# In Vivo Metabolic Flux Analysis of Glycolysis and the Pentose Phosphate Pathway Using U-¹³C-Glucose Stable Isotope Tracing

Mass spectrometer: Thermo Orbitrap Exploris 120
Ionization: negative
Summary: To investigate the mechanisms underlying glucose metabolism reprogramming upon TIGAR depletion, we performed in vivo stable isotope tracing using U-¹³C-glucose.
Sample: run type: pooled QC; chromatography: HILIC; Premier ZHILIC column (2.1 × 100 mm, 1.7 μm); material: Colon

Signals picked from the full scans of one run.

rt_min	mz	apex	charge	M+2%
3.01	377.985	2.1e5	-	-
3.02	120.032	1.4e6	-	-
3.02	145.027	2.8e5	-	-
3.02	161.022	2.5e5	-	-
3.02	84.991	2.1e5	-	-
3.02	118.016	2.0e5	-	-
3.03	117.075	3.8e5	1	-
3.04	199.038	4.3e5	-	-
3.04	256.943	2.8e5	-	-
3.04	128.072	2.6e5	-	-
3.05	292.034	2.9e5	-	-
3.05	258.940	2.2e5	-	-
3.06	326.045	1.5e6	-	-
3.06	293.031	1.3e6	1	-
3.06	258.083	9.9e5	1	14
3.06	265.148	8.7e5	1	7
3.06	208.966	7.8e5	1	32
3.06	233.010	7.4e5	-	-
3.06	274.061	4.5e5	1	-
3.06	263.021	4.0e5	-	-
3.06	349.091	3.6e5	-	-
3.06	407.147	3.3e5	-	-
3.06	315.141	3.2e5	1	15
3.06	255.133	2.9e5	-	-
3.06	248.937	2.2e5	-	-
3.06	187.109	2.0e5	-	-
3.06	100.934	1.9e5	-	-
3.06	380.100	1.8e5	-	-
3.06	268.987	5.5e5	-	-
3.06	119.035	5.0e5	-	-
3.06	198.075	4.7e5	1	-
3.06	232.012	3.9e5	-	-
3.06	289.070	3.9e5	-	-
3.06	251.936	2.4e5	-	-
3.06	336.074	2.3e5	-	-
3.06	325.047	2.3e5	-	-
3.06	249.939	2.1e5	-	-
3.06	230.927	2.0e5	-	-
3.07	99.009	4.6e5	-	-
3.07	170.997	3.3e5	-	-
